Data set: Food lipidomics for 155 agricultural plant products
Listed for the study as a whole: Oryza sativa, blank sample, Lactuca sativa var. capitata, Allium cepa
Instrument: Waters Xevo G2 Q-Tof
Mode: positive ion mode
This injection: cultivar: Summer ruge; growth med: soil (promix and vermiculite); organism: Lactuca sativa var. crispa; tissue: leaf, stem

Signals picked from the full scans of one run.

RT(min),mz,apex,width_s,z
0.09,147.928,8.3e2,2,-
0.10,146.981,5.0e2,5,-
0.11,155.976,3.6e2,2,-
0.14,190.961,7.0e2,2,1
0.14,146.986,3.5e2,2,-
0.16,188.958,6.7e2,7,-
0.17,146.978,6.2e2,3,-
0.19,170.127,4.2e2,2,-
0.20,188.962,5.5e2,1,-
0.20,171.150,4.6e2,2,-
0.20,149.932,7.5e2,8,-
0.20,190.957,6.1e2,3,-
0.20,146.982,5.9e2,3,-
0.21,147.934,8.1e2,3,-
0.22,196.999,6.4e2,4,-
0.24,121.065,3.6e2,1,-
0.25,277.107,3.5e2,2,-
0.25,184.084,1.4e3,2,-
0.25,259.024,9.8e2,2,-
0.25,127.039,9.4e2,4,-
0.25,163.059,7.2e2,2,-
0.25,352.045,4.8e2,2,-
0.25,198.094,4.8e2,1,-
0.26,104.110,1.1e3,3,-
0.26,209.151,7.6e2,2,-
0.26,195.122,7.1e2,3,-
0.26,363.148,3.8e2,2,-
0.26,156.043,1.5e3,3,-
0.26,600.207,7.9e2,2,-
0.26,233.080,7.3e2,2,-
0.26,241.202,6.8e2,2,-
0.26,579.182,4.4e2,3,-
0.26,235.158,4.0e2,2,-
0.27,104.106,1.2e3,2,-
0.27,118.088,8.5e2,4,1
0.27,156.036,7.9e2,1,-
0.27,297.100,4.4e2,3,-
0.27,291.083,4.3e2,2,-
0.27,314.092,4.3e2,3,-
0.27,122.926,3.1e2,2,-
0.27,182.189,7.7e2,1,-
0.27,307.079,5.4e2,3,-
0.27,425.089,4.7e2,2,-
0.27,599.270,4.4e2,2,-
0.27,176.014,4.1e2,2,-
0.27,166.083,3.7e2,2,-
0.27,411.153,1.2e3,3,-
0.27,180.087,1.1e3,4,-
0.27,184.081,1.0e3,1,-
0.27,195.126,1.0e3,2,-
0.27,427.160,9.9e2,1,-
0.27,145.051,9.6e2,3,-
0.27,170.067,5.9e2,3,-
0.27,243.043,4.9e2,2,-
0.27,203.113,4.4e2,3,-
0.27,137.095,4.2e2,2,-
0.27,217.072,3.6e2,2,-
0.27,151.093,3.2e2,2,-
0.27,268.100,3.1e2,3,-
0.28,411.143,1.5e3,3,-
0.28,381.084,1.4e3,2,-
0.28,207.137,1.3e3,2,-
0.28,138.057,9.2e2,4,-
0.28,277.102,4.9e2,2,-
0.28,194.120,3.2e2,3,-
0.28,363.140,6.8e2,3,-
0.28,303.083,5.4e2,2,-
0.28,427.125,5.1e2,2,-
0.28,150.055,5.0e2,2,-
0.28,157.085,3.9e2,3,-
0.28,416.181,3.6e2,2,-
0.29,427.172,1.1e3,5,-
0.29,413.144,6.5e2,1,-
0.29,301.106,6.3e2,3,-
0.29,135.102,4.6e2,4,-
0.29,489.206,4.0e2,2,-
0.29,319.037,3.6e2,2,-
0.29,238.091,4.7e2,3,-
0.29,193.087,4.2e2,3,-
0.30,133.103,4.7e2,5,-
0.30,173.080,4.5e2,2,-
0.30,491.204,3.5e2,1,-
0.30,411.102,1.4e3,2,-
0.30,275.073,1.0e3,2,-
0.30,413.164,7.6e2,1,-
0.30,389.156,7.5e2,1,-
0.30,413.119,6.3e2,3,-
0.30,179.148,6.2e2,3,-
0.30,166.088,3.8e2,3,-
0.30,277.068,3.3e2,4,-
0.30,243.050,9.9e2,2,-
0.30,145.054,8.1e2,2,-
0.30,137.071,5.8e2,2,-
0.30,151.099,5.3e2,1,-
0.30,426.167,4.5e2,2,-
0.30,183.101,4.4e2,3,-
0.30,117.093,3.6e2,3,-
0.30,190.960,3.3e2,4,-
0.31,319.121,1.0e3,4,-
0.31,303.098,4.8e2,2,-
